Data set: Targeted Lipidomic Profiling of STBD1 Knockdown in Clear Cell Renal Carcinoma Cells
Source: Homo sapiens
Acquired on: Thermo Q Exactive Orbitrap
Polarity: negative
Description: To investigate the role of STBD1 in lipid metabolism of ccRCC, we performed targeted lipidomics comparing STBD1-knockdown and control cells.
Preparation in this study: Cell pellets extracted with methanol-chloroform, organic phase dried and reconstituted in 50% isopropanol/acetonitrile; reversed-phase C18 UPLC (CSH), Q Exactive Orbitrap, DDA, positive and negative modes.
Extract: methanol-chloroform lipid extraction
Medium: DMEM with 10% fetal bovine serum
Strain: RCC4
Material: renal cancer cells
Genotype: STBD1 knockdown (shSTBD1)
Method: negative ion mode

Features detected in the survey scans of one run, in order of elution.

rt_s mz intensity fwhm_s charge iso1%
335 510.8820 7.0e4 65 - -
335 578.8698 6.7e4 14 - -
335 371.9008 6.6e4 11 - -
335 440.8896 6.5e4 11 - -
335 221.1543 6.3e4 11 1 16
335 532.8662 6.1e4 9 - -
335 368.8897 5.7e4 16 - -
335 576.8642 5.6e4 11 - -
335 464.8785 5.4e4 14 - -
335 254.9265 5.2e4 9 - -
335 718.8557 4.5e4 27 - -
335 572.8523 4.4e4 29 - -
335 504.8649 4.3e4 49 - -
335 365.8877 4.0e4 11 - -
335 580.8663 3.7e4 9 - -
335 512.8787 3.6e4 11 - -
335 530.8669 3.6e4 11 - -
335 372.9020 3.5e4 9 - -
335 390.9017 3.4e4 9 - -
335 600.8539 3.4e4 14 - -
335 351.2519 3.2e4 8 - -
335 498.9150 3.2e4 14 - -
335 598.8546 3.1e4 11 - -
335 468.8970 3.0e4 13 - -
335 289.8857 2.8e4 9 - -
335 594.8391 2.8e4 11 - -
335 536.8842 2.8e4 13 - -
335 640.8403 2.7e4 19 - -
335 444.8913 2.7e4 13 - -
335 338.1975 2.7e4 11 - -
335 370.8867 2.7e4 11 - -
335 644.8511 2.7e4 16 - -
335 333.9384 2.5e4 14 - -
335 209.0818 2.5e4 9 - -
335 568.8398 2.2e4 21 - -
335 326.9037 2.2e4 16 - -
335 563.8333 2.2e4 14 - -
335 708.8274 2.1e4 30 - -
335 220.1465 2.1e4 8 - -
335 322.9047 2.1e4 13 - -
335 500.8530 2.1e4 19 - -
335 402.8853 2.0e4 17 - -
335 390.8911 2.0e4 9 - -
335 427.8588 1.9e4 11 - -
335 393.8938 1.9e4 16 - -
335 489.2780 1.9e4 11 - -
335 288.9365 1.9e4 8 - -
335 270.2158 1.9e4 14 - -
335 231.8710 1.8e4 14 - -
335 569.8482 1.8e4 14 - -
335 643.8504 1.8e4 18 - -
335 204.9400 1.8e4 19 - -
335 232.9145 1.8e4 14 - -
335 250.9813 1.7e4 16 - -
335 634.8902 1.7e4 14 - -
335 560.8858 1.7e4 14 - -
335 260.9163 1.6e4 13 - -
335 648.8541 1.6e4 24 - -
335 504.1174 1.6e4 8 - -
335 260.8738 1.6e4 29 - -
335 531.8840 1.6e4 19 - -
335 424.9106 1.5e4 18 - -
335 322.8868 1.5e4 14 - -
335 211.0611 1.4e4 18 - -
335 704.8137 1.4e4 63 - -
335 207.1386 1.3e4 53 - -
335 345.1921 1.3e4 21 - -
335 431.2595 1.3e4 13 - -
335 352.9116 1.3e4 37 - -
336 458.1452 1.5e5 8 - -
336 310.9312 1.4e5 13 - -
336 582.8810 1.3e5 13 1 15
336 459.1439 1.3e5 8 - -
336 283.2645 1.3e5 8 - -
336 381.1952 9.9e4 8 1 19
336 442.8944 9.0e4 17 - -
336 306.9194 8.4e4 63 - -
336 399.1846 7.9e4 8 - -
336 439.8888 7.9e4 11 - -
336 239.9027 7.6e4 9 - -
336 374.9067 7.1e4 21 - -
336 231.9314 6.9e4 8 - -
336 362.9410 5.9e4 13 - -
336 418.1585 5.9e4 8 - -
336 328.9039 5.7e4 14 - -
336 398.8866 4.9e4 11 - -
336 841.5033 4.8e4 13 1 56
336 394.8910 4.7e4 18 - -
336 322.9140 4.5e4 11 - -
336 304.9142 4.5e4 11 - -
336 382.1819 4.4e4 9 - -
336 507.8760 4.3e4 11 - -
336 436.8773 4.3e4 14 - -
336 1352.7706 4.2e4 11 1 67
336 367.2645 4.1e4 27 - -
336 430.9276 3.4e4 9 - -
336 339.2332 3.4e4 19 - -
336 433.8743 3.4e4 9 - -
336 312.2055 3.3e4 9 - -
336 421.2267 3.3e4 8 - -
336 462.8792 3.1e4 13 - -
336 226.9658 3.0e4 9 - -
336 511.8532 3.0e4 9 - -
336 495.8463 2.9e4 9 - -
336 501.8616 2.7e4 13 - -
336 442.1504 2.7e4 6 - -
336 283.1705 2.6e4 16 - -
336 376.9038 2.6e4 16 - -
336 1265.9820 2.6e4 19 - -
336 207.9308 2.4e4 11 - -
336 786.8435 2.4e4 29 - -
336 458.8897 2.4e4 9 - -
336 330.8993 2.3e4 9 - -
336 285.9087 2.3e4 11 - -
336 466.8741 2.1e4 11 - -
336 275.8796 2.0e4 24 - -
336 247.9827 1.9e4 14 - -
336 328.1688 1.8e4 13 - -
336 574.8500 1.8e4 19 - -
336 202.9393 1.8e4 16 - -
336 312.8853 1.7e4 10 - -
336 444.1061 1.7e4 9 - -
336 566.9025 1.7e4 30 - -
336 241.9462 1.5e4 13 - -
336 859.4746 1.5e4 16 - -
336 399.8493 1.5e4 11 - -
336 474.3100 1.4e4 14 - -
336 309.2074 1.4e4 30 - -
336 438.8742 1.4e4 32 - -
336 390.8743 1.4e4 11 - -
336 463.8960 1.4e4 13 - -
336 429.1538 1.4e4 8 - -
336 271.1554 1.4e4 61 - -
336 264.0303 1.3e4 19 - -
336 658.8118 1.3e4 74 - -
336 734.8300 1.3e4 34 - -
336 285.2437 1.3e4 35 - -
336 692.8548 1.2e4 14 - -
336 356.9217 1.2e4 25 - -
338 412.1925 1.2e5 13 1 32
338 325.2175 8.8e4 26 - -
338 508.8765 5.9e4 13 - -
338 238.9316 5.8e4 16 - -
338 724.8735 4.4e4 22 - -
338 443.8656 4.1e4 13 - -
338 308.9164 3.5e4 10 - -
338 375.8779 3.4e4 11 - -
338 386.8623 3.2e4 17 - -
338 381.2802 2.9e4 19 - -
338 225.8971 2.7e4 17 - -
338 668.8408 2.7e4 13 - -
338 265.8509 2.4e4 24 - -
338 361.1636 2.4e4 14 - -
338 534.8617 2.3e4 14 - -
338 254.9169 2.2e4 22 - -
338 575.8638 2.1e4 13 - -
338 210.9492 2.0e4 9 - -
338 400.9095 2.0e4 18 - -
338 506.1141 2.0e4 6 - -
338 445.8315 1.8e4 9 - -
338 672.8596 1.8e4 18 - -
338 636.8266 1.7e4 21 - -
338 316.8969 1.6e4 13 - -
338 404.8824 1.5e4 8 - -
338 502.8493 1.4e4 16 - -
338 248.9093 1.3e4 24 - -
339 229.8740 4.9e4 21 - -
339 200.8583 3.1e4 8 - -
339 300.9024 2.7e4 13 - -
339 340.9405 2.3e4 36 - -
339 296.8906 2.1e4 24 - -
339 335.8913 2.0e4 21 - -
339 506.8619 1.8e4 27 - -
339 605.8888 1.8e4 19 - -
339 229.1079 1.7e4 21 - -
339 589.9012 1.6e4 33 - -
339 454.8499 1.5e4 16 - -
339 782.8309 1.4e4 73 - -
341 935.5061 2.7e4 18 - -
341 712.8393 1.9e4 21 - -
343 867.5183 1.5e5 19 1 64
343 409.2055 7.2e4 8 1 30
343 454.2033 4.6e4 6 - -
343 1149.6910 3.3e4 8 1 71
343 438.2085 2.4e4 6 - -
343 609.4013 1.5e4 6 - -
343 537.9009 1.4e4 104 - -
343 364.8779 1.3e4 55 - -
344 717.5198 1.7e4 11 - -
344 1003.4941 1.3e4 16 - -
347 913.5841 3.8e4 8 1 69
349 885.4906 1.3e4 22 - -
349 730.8148 1.2e4 13 - -
351 915.5999 1.6e5 8 1 62
351 505.3329 1.1e5 8 1 32
351 951.5766 1.1e5 8 1 80
351 961.6052 9.3e4 8 1 72
351 978.5946 2.7e4 8 - -
351 522.3227 1.5e4 6 - -
352 817.5035 8.0e4 22 1 47
352 619.3096 3.6e4 8 1 45
354 248.9837 1.7e4 47 - -
357 226.9624 1.6e4 28 - -
357 842.5546 1.3e4 24 - -
360 1340.7716 2.3e4 6 - -
365 805.5033 2.7e4 19 1 61
365 743.4873 2.0e4 23 - -
366 843.5190 4.1e4 33 1 47
366 1137.6871 1.7e4 8 - -
366 520.3774 1.3e4 12 - -
371 836.5662 2.0e4 22 - -
371 754.5020 1.7e4 13 - -
372 459.3275 4.9e4 8 - -
372 862.5815 1.9e4 24 - -
374 820.5711 6.3e4 11 1 44
374 248.9868 2.4e4 51 - -
374 837.4897 1.2e4 13 - -
376 769.5028 6.9e4 24 1 46
376 281.2124 1.3e4 22 - -
377 780.5185 1.7e4 35 1 49
377 432.8655 1.6e4 58 - -
379 846.5860 2.2e4 21 1 47
380 818.5553 1.3e4 30 - -
382 869.5343 2.5e4 22 - -
382 855.5024 2.1e4 9 - -
385 861.4906 4.8e4 22 1 40
385 693.4713 2.1e4 14 - -
385 1167.7030 1.7e4 6 - -
385 997.4658 1.5e4 16 - -
385 774.5291 1.5e4 24 - -
387 797.5182 2.5e4 14 - -
387 929.4784 2.2e4 22 - -
387 844.5708 1.7e4 33 1 65
387 732.5184 1.2e4 11 - -
388 758.5337 2.7e4 19 - -
388 870.5380 1.6e4 17 - -
388 624.8670 1.2e4 31 - -
390 881.5195 1.2e5 9 1 50
390 487.3220 1.9e4 27 - -
391 1370.7810 2.6e4 6 - -
391 367.9068 1.6e4 84 - -
391 352.9118 1.3e4 24 - -
393 719.4870 1.2e5 18 1 47
393 1490.7610 1.0e5 8 1 70
393 1407.6974 2.4e4 7 - -
393 714.4231 1.9e4 6 - -
393 1234.1337 1.9e4 19 - -
393 1365.9737 1.5e4 17 - -
393 283.2282 1.4e4 21 - -
393 377.2729 1.2e4 29 - -
395 1023.4803 6.3e4 21 1 49
395 1559.7497 4.7e4 6 - -
395 877.4762 4.0e4 16 1 44
395 1235.9924 3.9e4 18 - -
395 1013.4501 2.3e4 21 1 66
395 890.5162 1.9e4 13 - -
395 225.1493 1.5e4 40 - -
395 904.4954 1.5e4 15 - -
395 1480.7312 1.5e4 6 - -
395 499.3643 1.3e4 56 - -
396 1040.6368 4.1e4 6 - -
396 1091.4676 4.0e4 19 1 49
396 949.4730 3.6e4 10 - -
396 272.2314 1.2e4 36 - -
398 1159.4549 3.0e4 16 - -
398 756.5182 2.1e4 19 - -
398 945.4631 2.0e4 15 - -
398 907.5343 1.9e4 7 - -
398 863.5041 1.9e4 28 - -
399 955.4929 9.5e4 19 1 65
399 383.1898 3.0e4 26 - -
399 1085.4489 2.5e4 15 - -
399 355.1585 1.7e4 83 - -
399 506.8616 1.4e4 15 - -
399 493.2423 1.3e4 8 - -
401 1287.6809 1.5e5 8 1 64
401 1355.6675 6.7e4 8 1 65
401 652.4564 4.5e4 11 1 38
401 1209.6658 4.0e4 6 1 78
401 1423.6574 3.6e4 6 1 89
401 327.2178 2.0e4 38 - -
401 204.9400 1.8e4 19 - -
401 226.9662 1.6e4 18 - -
401 648.8547 1.2e4 28 - -
403 678.4715 3.5e4 12 1 50
403 409.3114 3.5e4 6 - -
403 313.2023 1.3e4 51 - -
404 566.9022 1.8e4 23 - -
404 764.5230 1.8e4 23 - -
406 795.5178 1.1e5 31 1 52
406 845.5344 5.1e4 21 1 38
406 813.4903 2.7e4 15 - -
406 580.8667 1.7e4 18 - -
406 317.9515 1.4e4 37 - -
406 762.5090 1.3e4 8 - -
408 1066.6532 5.2e4 8 1 72
408 446.3771 4.1e4 7 - -
408 257.1394 1.3e4 44 - -
409 745.5032 1.5e5 24 1 52
409 881.5189 9.1e4 8 1 58
409 248.9867 2.5e4 15 - -
409 530.8671 1.5e4 16 - -
409 226.9624 1.5e4 8 - -
411 787.5229 1.2e5 10 1 50
411 855.5097 5.9e4 10 1 50
411 923.4973 4.2e4 10 - -
411 734.4760 3.0e4 8 - -
411 709.5062 2.9e4 8 - -
411 946.5721 2.7e4 8 - -
411 991.4854 2.6e4 8 - -
411 777.4939 1.9e4 8 - -
411 814.4953 1.5e4 20 - -
411 776.8147 1.5e4 16 - -
411 521.9138 1.3e4 15 - -
413 878.5855 9.6e4 8 1 51
413 564.4039 9.5e4 10 1 28
413 659.5157 3.0e4 10 - -
413 632.3913 2.3e4 8 - -
413 845.4824 2.1e4 10 - -
413 421.2267 1.3e4 18 - -
413 590.4200 1.2e4 6 - -
414 822.5355 1.4e5 18 1 33
414 889.5161 3.4e4 33 1 86
414 820.5697 1.5e4 26 - -
417 1424.7888 4.2e4 6 1 121
417 975.5218 2.0e4 10 - -
417 568.8401 1.7e4 42 - -
417 364.8778 1.6e4 42 - -
417 780.5189 1.6e4 8 1 58
417 782.5337 1.3e4 10 - -
419 807.5031 8.4e4 11 1 58
419 780.4574 2.1e4 13 - -
419 297.2074 1.4e4 76 - -
421 790.4856 1.2e5 13 1 58
421 858.4735 8.8e4 10 1 42
421 926.4599 5.1e4 12 - -
421 849.5484 3.2e4 18 - -
421 685.5297 3.2e4 11 - -
421 994.4476 2.9e4 10 - -
421 848.4444 2.1e4 8 - -
421 662.4768 2.0e4 8 - -
421 916.4321 1.4e4 8 - -
421 732.5212 1.3e4 18 - -
422 881.5249 8.4e4 10 1 48
422 411.2212 4.4e4 6 - -
422 1017.4991 4.1e4 8 - -
422 735.5218 3.1e4 10 - -
422 712.4698 2.5e4 15 - -
422 1397.2660 2.2e4 10 - -
422 872.5001 1.4e4 6 - -
422 1265.9811 1.4e4 16 - -
424 813.5379 1.5e5 10 1 57
424 543.4383 1.3e5 7 1 56
424 904.6011 1.0e5 8 1 56
424 1221.7085 8.8e4 7 1 54
424 640.4251 7.3e4 7 - -
424 949.5122 5.8e4 8 1 49
424 641.4291 5.1e4 7 - -
424 562.3664 4.5e4 8 - -
424 560.3689 4.5e4 7 - -
424 563.3708 2.8e4 5 - -
424 257.2122 2.0e4 88 - -
424 1085.4871 2.0e4 8 - -
424 634.8901 1.6e4 36 - -
424 269.1760 1.5e4 47 - -
424 267.8481 1.5e4 69 - -
426 848.5448 5.7e4 18 - -
426 803.5091 2.1e4 8 1 73
426 686.5327 2.1e4 13 - -
426 387.2392 2.1e4 54 - -
426 898.5617 2.0e4 10 - -
426 241.1080 1.3e4 49 - -
426 485.3486 1.3e4 55 - -
427 925.5070 6.4e4 8 1 57
427 901.5080 4.0e4 8 1 44
427 839.5054 2.6e4 28 1 62
427 969.4970 2.4e4 11 - -
427 733.5018 2.2e4 10 - -
427 388.8585 1.5e4 20 - -
427 424.9102 1.3e4 21 - -
429 760.5497 3.2e4 5 - -
429 832.5135 3.1e4 10 - -
429 738.4839 1.9e4 13 - -
429 605.8886 1.5e4 16 - -
429 275.8796 1.4e4 10 - -
429 704.8132 1.3e4 24 - -
430 758.5393 2.5e4 13 - -
430 874.4590 2.4e4 8 - -
430 205.8394 1.9e4 51 - -
430 942.4465 1.7e4 10 - -
430 1020.4639 1.5e4 16 - -
430 225.1494 1.4e4 20 - -
430 806.4717 1.3e4 13 - -
430 221.0818 1.2e4 21 - -
432 1019.5094 1.6e5 8 1 44
432 1155.4829 5.7e4 8 1 77
432 941.4922 4.5e4 8 1 48
432 952.4750 4.3e4 15 1 58
432 918.5477 4.2e4 8 1 65
432 1223.4703 3.7e4 6 - -
